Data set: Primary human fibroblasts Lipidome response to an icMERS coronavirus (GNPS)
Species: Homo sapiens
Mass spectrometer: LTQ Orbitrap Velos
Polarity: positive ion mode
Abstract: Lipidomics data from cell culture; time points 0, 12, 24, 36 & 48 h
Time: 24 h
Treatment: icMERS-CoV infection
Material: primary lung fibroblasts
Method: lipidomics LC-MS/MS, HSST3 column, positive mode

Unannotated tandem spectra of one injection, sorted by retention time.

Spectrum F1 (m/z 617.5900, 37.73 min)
```
255.2310 Th / 100
227.1997 Th / 95
133.0855 Th / 10
```

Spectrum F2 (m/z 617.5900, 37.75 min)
```
255.2359 Th / 100
227.2046 Th / 96
599.6616 Th / 46
256.2701 Th / 23
320.3347 Th / 22
609.2462 Th / 14
559.4852 Th / 14
557.5215 Th / 10
561.4232 Th / 9
600.5897 Th / 7
585.5622 Th / 6
228.1866 Th / 6
581.6246 Th / 6
543.5852 Th / 5
377.3434 Th / 5
530.6038 Th / 5
533.3184 Th / 5
487.5251 Th / 4
582.4755 Th / 4
```

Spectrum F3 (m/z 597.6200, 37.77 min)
```
299.3233 Th / 100
300.3071 Th / 59
298.3012 Th / 48
579.5521 Th / 10
580.6015 Th / 10
```

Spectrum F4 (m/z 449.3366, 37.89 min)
```
431.4276 Th / 100
419.5075 Th / 12
391.3628 Th / 11
413.4509 Th / 10
432.3126 Th / 8
389.4332 Th / 7
433.1622 Th / 6
393.2408 Th / 6
417.4926 Th / 5
349.3873 Th / 4
375.4393 Th / 4
```

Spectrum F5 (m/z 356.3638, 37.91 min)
```
356.3639 Th / 100
338.3294 Th / 62
339.2543 Th / 22
300.3547 Th / 13
268.0792 Th / 10
328.3821 Th / 7
295.3532 Th / 6
321.2654 Th / 5
269.0396 Th / 5
285.7865 Th / 5
311.2088 Th / 4
310.3597 Th / 4
296.2272 Th / 3
267.0881 Th / 3
```

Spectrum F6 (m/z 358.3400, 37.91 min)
```
296.3300 Th / 100
340.3561 Th / 16
298.3090 Th / 8
288.0056 Th / 6
```

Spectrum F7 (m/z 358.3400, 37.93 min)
```
298.3477 Th / 100
340.3017 Th / 36
341.2372 Th / 9
299.1663 Th / 5
```

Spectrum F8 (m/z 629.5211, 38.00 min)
```
629.5199 Th / 100
517.3959 Th / 41
431.3352 Th / 21
543.4597 Th / 8
475.3976 Th / 7
461.3333 Th / 3
487.3977 Th / 3
614.4965 Th / 2
363.2733 Th / 2
```

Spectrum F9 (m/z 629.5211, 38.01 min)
```
517.4551 Th / 100
431.3902 Th / 20
543.5050 Th / 14
487.4619 Th / 8
629.5263 Th / 6
461.3918 Th / 5
518.1734 Th / 4
```

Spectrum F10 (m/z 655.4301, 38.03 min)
```
637.5975 Th / 100
599.4657 Th / 88
597.5675 Th / 84
638.5267 Th / 53
595.5019 Th / 49
611.5228 Th / 19
567.5538 Th / 18
636.8607 Th / 18
592.4409 Th / 17
557.5557 Th / 16
281.0373 Th / 16
579.2660 Th / 16
416.4896 Th / 14
398.4573 Th / 14
609.8134 Th / 14
473.2988 Th / 14
525.3734 Th / 13
397.0947 Th / 13
581.5059 Th / 13
620.5765 Th / 13
413.4098 Th / 12
623.7064 Th / 12
```

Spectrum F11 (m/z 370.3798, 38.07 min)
```
355.0961 Th / 100
353.3386 Th / 74
259.1988 Th / 45
241.1528 Th / 11
336.3938 Th / 10
129.0663 Th / 8
354.2159 Th / 8
315.3489 Th / 7
203.1905 Th / 5
147.0536 Th / 5
339.4098 Th / 4
```

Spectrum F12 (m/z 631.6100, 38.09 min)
```
519.4709 Th / 100
631.6008 Th / 52
518.4597 Th / 39
545.5616 Th / 9
613.5803 Th / 9
433.4078 Th / 8
477.4835 Th / 7
476.4766 Th / 7
432.3751 Th / 6
517.4445 Th / 5
520.4732 Th / 4
```

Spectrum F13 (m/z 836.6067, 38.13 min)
```
227.1643 Th / 100
819.6710 Th / 24
651.6747 Th / 12
749.7046 Th / 8
487.3679 Th / 6
```

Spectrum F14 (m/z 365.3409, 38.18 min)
```
113.0594 Th / 100
365.3361 Th / 85
123.1165 Th / 82
109.1010 Th / 79
137.1320 Th / 69
151.1477 Th / 52
95.0854 Th / 47
137.0957 Th / 35
155.1062 Th / 34
123.0801 Th / 32
111.1165 Th / 29
97.1010 Th / 29
127.0750 Th / 29
319.3354 Th / 29
347.3285 Th / 28
141.0906 Th / 28
165.1633 Th / 26
294.2784 Th / 22
151.1112 Th / 21
179.1423 Th / 20
111.0803 Th / 18
169.1220 Th / 17
```

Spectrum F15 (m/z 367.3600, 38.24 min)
```
349.3314 Th / 100
331.3131 Th / 33
191.2190 Th / 14
123.1067 Th / 12
137.1421 Th / 10
149.0866 Th / 10
311.3102 Th / 10
111.1496 Th / 8
109.0790 Th / 8
339.3031 Th / 7
321.3546 Th / 6
177.1855 Th / 6
163.1654 Th / 5
233.2057 Th / 5
125.0925 Th / 5
97.0546 Th / 5
151.1430 Th / 5
350.2073 Th / 5
205.2213 Th / 5
283.2953 Th / 4
165.1243 Th / 4
279.1656 Th / 4
```

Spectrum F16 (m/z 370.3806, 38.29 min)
```
352.4023 Th / 100
314.3773 Th / 10
353.3518 Th / 10
124.0864 Th / 5
335.3570 Th / 4
```

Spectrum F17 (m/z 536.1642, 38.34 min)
```
299.0609 Th / 100
149.0444 Th / 64
281.0503 Th / 58
344.9752 Th / 34
167.0549 Th / 20
415.0353 Th / 15
359.0273 Th / 14
221.0835 Th / 11
225.0421 Th / 9
223.0629 Th / 8
326.9644 Th / 8
341.0168 Th / 8
239.0940 Th / 8
```

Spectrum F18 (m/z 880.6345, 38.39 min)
```
227.1996 Th / 100
171.1373 Th / 14
283.2623 Th / 14
```

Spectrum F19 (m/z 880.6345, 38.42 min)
```
227.1650 Th / 100
283.2623 Th / 23
863.6450 Th / 22
793.6917 Th / 7
227.9609 Th / 4
862.4047 Th / 4
255.2850 Th / 4
```

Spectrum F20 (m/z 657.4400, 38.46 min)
```
639.6865 Th / 100
537.6381 Th / 31
597.5121 Th / 30
640.6368 Th / 28
599.5158 Th / 27
613.4697 Th / 23
309.1908 Th / 20
559.5842 Th / 19
555.4957 Th / 18
598.5038 Th / 17
622.3878 Th / 16
573.2299 Th / 14
581.5989 Th / 13
583.3937 Th / 13
525.5515 Th / 13
601.4344 Th / 12
387.3087 Th / 12
572.3660 Th / 11
625.6879 Th / 9
359.2971 Th / 9
567.5073 Th / 8
339.2004 Th / 8
```

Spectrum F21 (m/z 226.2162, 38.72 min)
```
167.1166 Th / 100
166.0340 Th / 48
208.1130 Th / 45
100.0900 Th / 19
209.0843 Th / 13
150.0970 Th / 13
184.1647 Th / 9
168.0300 Th / 5
```

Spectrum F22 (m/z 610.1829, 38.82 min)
```
355.0684 Th / 100
285.0086 Th / 27
221.0833 Th / 25
299.0607 Th / 20
149.0443 Th / 17
239.0938 Th / 16
281.0501 Th / 13
400.9830 Th / 11
415.0349 Th / 11
418.9937 Th / 8
167.0548 Th / 5
344.9750 Th / 5
```

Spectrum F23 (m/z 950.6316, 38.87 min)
```
286.9894 Th / 100
309.2771 Th / 59
171.1372 Th / 58
287.9916 Th / 10
599.3510 Th / 10
691.3342 Th / 8
259.1690 Th / 8
543.2867 Th / 8
521.8939 Th / 7
518.5033 Th / 7
790.7720 Th / 7
709.2684 Th / 6
527.6880 Th / 6
410.7860 Th / 6
187.8952 Th / 6
176.0468 Th / 6
502.0243 Th / 6
935.7761 Th / 6
892.4349 Th / 5
270.3314 Th / 5
116.8553 Th / 5
729.1190 Th / 5
```

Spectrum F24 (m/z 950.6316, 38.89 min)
```
821.5986 Th / 100
803.7297 Th / 58
765.4703 Th / 55
897.8143 Th / 41
841.7310 Th / 36
820.7845 Th / 25
859.6619 Th / 23
709.6530 Th / 23
915.7286 Th / 20
933.8243 Th / 18
309.3605 Th / 16
865.7711 Th / 16
785.7749 Th / 14
287.1080 Th / 12
747.6960 Th / 11
691.3990 Th / 10
932.8102 Th / 10
877.2432 Th / 9
259.2500 Th / 7
803.1244 Th / 6
763.6017 Th / 6
613.5508 Th / 6
```

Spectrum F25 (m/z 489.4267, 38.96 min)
```
471.4315 Th / 100
433.3159 Th / 99
472.3805 Th / 46
432.3103 Th / 15
401.1320 Th / 10
377.3177 Th / 9
453.4459 Th / 8
431.4126 Th / 8
328.2949 Th / 6
376.3354 Th / 6
454.3932 Th / 5
457.4127 Th / 4
327.3538 Th / 4
415.4736 Th / 4
329.2012 Th / 4
```

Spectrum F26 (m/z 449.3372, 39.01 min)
```
431.4140 Th / 100
419.4911 Th / 46
389.3938 Th / 9
413.3745 Th / 9
432.4081 Th / 8
433.2251 Th / 6
393.2779 Th / 5
337.3174 Th / 5
```

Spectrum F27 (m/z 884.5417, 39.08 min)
```
227.1998 Th / 100
797.4990 Th / 40
184.0729 Th / 24
255.2311 Th / 9
199.1687 Th / 8
171.1363 Th / 7
462.5611 Th / 6
402.1318 Th / 6
577.0200 Th / 6
709.5021 Th / 6
590.0847 Th / 6
695.3989 Th / 6
577.3378 Th / 5
588.5833 Th / 5
160.0869 Th / 5
179.9478 Th / 5
882.2850 Th / 5
641.8428 Th / 5
329.2857 Th / 5
100.0753 Th / 5
480.2849 Th / 5
```

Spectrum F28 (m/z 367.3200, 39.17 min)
```
349.3415 Th / 100
331.3502 Th / 24
311.2852 Th / 13
191.1617 Th / 12
309.3082 Th / 9
123.0955 Th / 8
151.1624 Th / 6
109.1091 Th / 6
307.3279 Th / 6
163.1618 Th / 5
283.3052 Th / 5
137.1236 Th / 5
177.2310 Th / 4
212.2159 Th / 4
325.3861 Th / 4
```

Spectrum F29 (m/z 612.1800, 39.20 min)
```
285.0086 Th / 100
357.0663 Th / 97
287.0056 Th / 74
149.0443 Th / 72
221.0833 Th / 62
355.0685 Th / 50
299.0606 Th / 43
239.0937 Th / 41
286.0087 Th / 38
301.0582 Th / 34
402.9819 Th / 34
356.0691 Th / 33
420.9921 Th / 24
223.0800 Th / 24
281.0495 Th / 23
167.0548 Th / 23
283.0471 Th / 20
300.0615 Th / 19
151.0409 Th / 16
346.9728 Th / 15
241.0907 Th / 15
222.0847 Th / 13
```

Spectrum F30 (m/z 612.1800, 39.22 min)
```
357.0737 Th / 100
355.0674 Th / 59
356.0710 Th / 43
595.4667 Th / 14
579.1739 Th / 13
594.6061 Th / 12
373.1049 Th / 7
593.6180 Th / 7
```

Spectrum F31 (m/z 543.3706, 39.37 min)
```
525.3994 Th / 100
526.4736 Th / 33
487.4464 Th / 28
483.2831 Th / 16
508.4727 Th / 13
507.3551 Th / 12
485.4471 Th / 9
443.2165 Th / 8
498.3529 Th / 7
371.2158 Th / 7
431.3903 Th / 7
357.2300 Th / 6
496.4542 Th / 6
453.0939 Th / 5
339.1496 Th / 5
527.2931 Th / 5
307.3464 Th / 5
467.3796 Th / 5
506.0679 Th / 4
469.3594 Th / 4
341.2972 Th / 4
139.0760 Th / 4
```

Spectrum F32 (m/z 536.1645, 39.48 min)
```
299.0611 Th / 100
149.0444 Th / 65
281.0505 Th / 61
344.9754 Th / 34
167.0550 Th / 19
415.0354 Th / 15
359.0276 Th / 13
221.0836 Th / 10
225.0422 Th / 9
223.0629 Th / 8
326.9648 Th / 8
341.0170 Th / 7
239.0942 Th / 7
147.0652 Th / 5
```

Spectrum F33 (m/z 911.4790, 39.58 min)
```
911.4766 Th / 100
509.2018 Th / 26
527.2120 Th / 19
171.1372 Th / 2
176.9915 Th / 2
583.2375 Th / 2
373.2097 Th / 2
309.2776 Th / 2
227.1992 Th / 1
124.9370 Th / 1
561.2553 Th / 1
```

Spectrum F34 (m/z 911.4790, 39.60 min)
```
509.3007 Th / 100
510.3078 Th / 23
893.5610 Th / 4
```

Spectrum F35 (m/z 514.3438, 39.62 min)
```
458.3747 Th / 100
402.2778 Th / 16
497.4686 Th / 4
```

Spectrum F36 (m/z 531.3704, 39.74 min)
```
513.3423 Th / 100
475.3809 Th / 48
473.3926 Th / 28
486.4944 Th / 15
488.4881 Th / 12
487.4384 Th / 12
471.3622 Th / 10
457.4325 Th / 10
495.5648 Th / 10
221.2131 Th / 8
485.5436 Th / 7
514.4160 Th / 7
401.2791 Th / 6
469.5215 Th / 6
277.1638 Th / 6
209.2120 Th / 5
443.4482 Th / 5
390.4069 Th / 5
503.5204 Th / 5
489.4560 Th / 5
460.4569 Th / 4
```

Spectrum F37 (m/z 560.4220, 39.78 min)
```
542.5516 Th / 100
473.4237 Th / 76
543.5107 Th / 76
541.6729 Th / 64
502.5586 Th / 45
501.5114 Th / 33
504.4781 Th / 29
525.4242 Th / 24
441.4126 Th / 21
500.3814 Th / 21
442.4305 Th / 20
498.4238 Th / 17
528.5101 Th / 17
499.5438 Th / 14
507.5693 Th / 12
518.7219 Th / 12
515.5660 Th / 12
524.5667 Th / 11
474.3810 Th / 10
484.5684 Th / 10
516.5267 Th / 10
475.5587 Th / 9
```

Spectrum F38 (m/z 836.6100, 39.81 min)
```
227.1909 Th / 100
651.5976 Th / 26
819.7001 Th / 17
749.6582 Th / 17
509.3318 Th / 9
283.2501 Th / 9
777.7058 Th / 7
```

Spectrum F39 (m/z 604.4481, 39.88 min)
```
586.5190 Th / 100
587.5217 Th / 74
132.1632 Th / 69
544.7043 Th / 28
546.4055 Th / 18
585.5318 Th / 15
492.5678 Th / 15
568.7570 Th / 12
572.6199 Th / 12
541.4487 Th / 11
545.5182 Th / 10
569.4820 Th / 9
558.4772 Th / 9
559.4836 Th / 9
533.4580 Th / 8
528.5453 Th / 8
491.3858 Th / 8
595.9807 Th / 8
542.3661 Th / 8
473.4599 Th / 8
598.6026 Th / 7
530.6050 Th / 7
```

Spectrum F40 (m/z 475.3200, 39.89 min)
```
363.1978 Th / 100
419.2597 Th / 97
362.1948 Th / 64
418.2563 Th / 26
361.1904 Th / 12
109.1006 Th / 5
374.3759 Th / 4
```

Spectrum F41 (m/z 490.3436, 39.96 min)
```
336.3612 Th / 100
472.4145 Th / 30
109.1008 Th / 27
123.1156 Th / 23
423.3605 Th / 21
182.9824 Th / 21
300.1555 Th / 20
350.2552 Th / 18
350.2797 Th / 18
```

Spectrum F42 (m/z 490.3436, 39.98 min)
```
472.4823 Th / 100
473.3958 Th / 95
455.4148 Th / 22
434.3884 Th / 14
430.2807 Th / 11
444.4370 Th / 9
458.4836 Th / 9
432.4975 Th / 9
431.3833 Th / 9
402.1653 Th / 8
454.3903 Th / 8
403.2307 Th / 8
324.2856 Th / 7
433.4933 Th / 7
378.4627 Th / 7
317.3057 Th / 6
381.7379 Th / 6
347.3498 Th / 5
325.2714 Th / 5
299.3089 Th / 5
322.3831 Th / 5
462.4534 Th / 5
```

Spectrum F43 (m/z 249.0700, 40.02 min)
```
132.0973 Th / 100
118.0968 Th / 31
231.2629 Th / 27
207.1533 Th / 6
191.1187 Th / 5
```

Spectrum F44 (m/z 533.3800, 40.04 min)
```
474.3933 Th / 100
473.4770 Th / 89
515.5265 Th / 61
475.4001 Th / 14
516.4803 Th / 13
459.4100 Th / 10
514.5071 Th / 5
489.5002 Th / 5
497.5553 Th / 5
501.5474 Th / 4
```

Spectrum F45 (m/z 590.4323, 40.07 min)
```
573.4220 Th / 100
572.5294 Th / 31
554.9645 Th / 8
545.5251 Th / 6
530.4679 Th / 6
516.6262 Th / 5
558.5986 Th / 4
```

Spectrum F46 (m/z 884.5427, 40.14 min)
```
797.7759 Th / 100
866.7406 Th / 34
602.5676 Th / 20
824.6304 Th / 20
839.4021 Th / 20
867.6829 Th / 19
227.2763 Th / 18
784.4462 Th / 12
529.3268 Th / 12
783.2393 Th / 11
799.6458 Th / 11
853.0516 Th / 11
698.3575 Th / 11
603.5937 Th / 10
624.7240 Th / 10
825.4648 Th / 9
849.6115 Th / 9
697.7158 Th / 9
806.7308 Th / 9
810.7605 Th / 9
549.3783 Th / 8
655.5931 Th / 8
```

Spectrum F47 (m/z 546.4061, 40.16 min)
```
473.4848 Th / 100
529.4509 Th / 79
528.5865 Th / 35
490.4105 Th / 29
472.6891 Th / 10
527.6166 Th / 10
476.5054 Th / 9
511.4291 Th / 8
489.4121 Th / 6
500.3857 Th / 5
487.5069 Th / 4
420.4035 Th / 4
```

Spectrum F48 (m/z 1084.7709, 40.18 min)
```
255.2015 Th / 100
227.1817 Th / 42
1067.8933 Th / 25
1067.1909 Th / 6
387.3483 Th / 5
```

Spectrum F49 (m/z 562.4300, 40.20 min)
```
544.5803 Th / 100
545.4317 Th / 39
543.7974 Th / 28
474.7993 Th / 25
502.5796 Th / 24
467.1845 Th / 23
476.5044 Th / 15
504.4776 Th / 14
473.5796 Th / 10
501.5468 Th / 10
477.4261 Th / 9
519.3173 Th / 9
362.0820 Th / 9
363.0492 Th / 9
530.6765 Th / 9
506.4594 Th / 8
527.3965 Th / 7
503.5522 Th / 7
526.3813 Th / 6
256.2881 Th / 6
517.4546 Th / 6
295.2684 Th / 5
```

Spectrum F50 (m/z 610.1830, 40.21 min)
```
355.0687 Th / 100
285.0088 Th / 26
221.0835 Th / 25
299.0609 Th / 20
239.0941 Th / 16
149.0444 Th / 16
281.0503 Th / 13
400.9834 Th / 10
415.0353 Th / 10
418.9940 Th / 8
167.0550 Th / 5
344.9752 Th / 4
```

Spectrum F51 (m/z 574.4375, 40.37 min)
```
557.5320 Th / 100
517.5084 Th / 37
515.4545 Th / 32
558.5603 Th / 28
556.9107 Th / 21
539.5142 Th / 21
519.5157 Th / 20
474.4218 Th / 18
516.7712 Th / 13
487.4442 Th / 12
513.4741 Th / 12
543.5171 Th / 12
533.3775 Th / 11
501.4540 Th / 10
445.4497 Th / 10
529.4797 Th / 9
385.2063 Th / 9
457.5516 Th / 8
567.2303 Th / 8
390.9366 Th / 7
531.5630 Th / 7
417.4471 Th / 7
```

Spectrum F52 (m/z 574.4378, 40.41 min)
```
516.3997 Th / 100
556.6158 Th / 72
473.3939 Th / 41
515.3030 Th / 41
557.5688 Th / 32
555.6381 Th / 28
517.4749 Th / 17
227.2489 Th / 15
255.3110 Th / 13
489.5238 Th / 11
514.0455 Th / 11
359.2346 Th / 9
518.4678 Th / 8
542.6265 Th / 8
497.6961 Th / 8
456.4965 Th / 8
539.5881 Th / 7
427.5190 Th / 7
529.4785 Th / 7
519.3869 Th / 6
566.0612 Th / 6
512.7415 Th / 6
```

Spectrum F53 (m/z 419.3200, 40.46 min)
```
363.2438 Th / 100
275.1702 Th / 73
293.1669 Th / 62
127.0948 Th / 60
401.3990 Th / 31
362.2663 Th / 29
85.1044 Th / 13
167.0022 Th / 13
149.0010 Th / 11
361.4478 Th / 9
261.1320 Th / 7
307.3526 Th / 5
141.1278 Th / 5
289.2998 Th / 4
402.4018 Th / 4
364.1294 Th / 4
```

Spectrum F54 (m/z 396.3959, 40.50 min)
```
378.3453 Th / 100
379.3439 Th / 32
368.4145 Th / 23
337.3617 Th / 15
360.3781 Th / 13
350.3760 Th / 13
282.2616 Th / 11
364.4141 Th / 10
340.2310 Th / 9
338.4018 Th / 9
267.3362 Th / 8
354.3949 Th / 7
336.3390 Th / 6
361.3344 Th / 6
351.3250 Th / 5
179.1703 Th / 5
323.3828 Th / 4
298.2517 Th / 4
```

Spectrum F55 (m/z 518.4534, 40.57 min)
```
473.3456 Th / 100
406.3579 Th / 91
363.3709 Th / 8
501.3902 Th / 5
```

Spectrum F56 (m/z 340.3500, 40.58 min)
```
323.3237 Th / 100
322.3349 Th / 65
305.2979 Th / 47
304.3259 Th / 34
303.3392 Th / 4
```

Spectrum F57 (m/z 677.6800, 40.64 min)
```
339.3691 Th / 100
338.3640 Th / 54
340.3567 Th / 49
659.6412 Th / 6
```

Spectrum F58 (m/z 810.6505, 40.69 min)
```
751.6443 Th / 100
793.7266 Th / 85
625.7115 Th / 63
792.8118 Th / 30
184.1171 Th / 28
208.0065 Th / 24
627.6663 Th / 22
723.6484 Th / 19
712.6877 Th / 15
473.3208 Th / 15
603.6726 Th / 14
725.7684 Th / 9
750.5250 Th / 8
752.6116 Th / 8
667.6218 Th / 7
706.1066 Th / 5
```

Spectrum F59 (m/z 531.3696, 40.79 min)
```
513.3723 Th / 100
475.4575 Th / 66
459.4359 Th / 21
473.4015 Th / 16
403.3884 Th / 13
418.4960 Th / 12
495.4012 Th / 12
514.3113 Th / 12
419.4380 Th / 11
485.5244 Th / 10
471.4419 Th / 8
487.4879 Th / 8
488.4688 Th / 7
255.2630 Th / 7
441.4047 Th / 7
293.2516 Th / 6
474.4572 Th / 6
347.4213 Th / 5
401.3848 Th / 5
496.4220 Th / 5
499.4590 Th / 5
393.4078 Th / 5
```

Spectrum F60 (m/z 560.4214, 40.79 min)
```
517.3245 Th / 100
499.3128 Th / 12
417.2553 Th / 7
397.3690 Th / 5
138.1271 Th / 5
```

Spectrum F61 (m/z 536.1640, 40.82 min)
```
299.0608 Th / 100
281.0503 Th / 59
149.0443 Th / 49
415.0351 Th / 44
344.9751 Th / 19
359.0274 Th / 16
167.0549 Th / 14
223.0627 Th / 10
221.0835 Th / 9
341.0167 Th / 9
239.0939 Th / 6
326.9648 Th / 4
```

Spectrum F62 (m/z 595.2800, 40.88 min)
```
578.1355 Th / 100
239.2215 Th / 24
322.0139 Th / 20
576.6744 Th / 13
535.3075 Th / 5
```

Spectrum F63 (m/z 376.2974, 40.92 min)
```
358.3914 Th / 100
359.2078 Th / 50
341.2728 Th / 20
316.3491 Th / 16
320.3034 Th / 11
263.0976 Th / 10
299.2394 Th / 8
207.2246 Th / 8
215.2182 Th / 8
334.2294 Th / 8
258.3056 Th / 7
325.3969 Th / 7
291.2990 Th / 6
194.2163 Th / 6
274.2822 Th / 6
305.2859 Th / 6
125.1114 Th / 5
226.2634 Th / 5
373.4247 Th / 5
97.1224 Th / 5
250.0918 Th / 4
137.1647 Th / 4
```
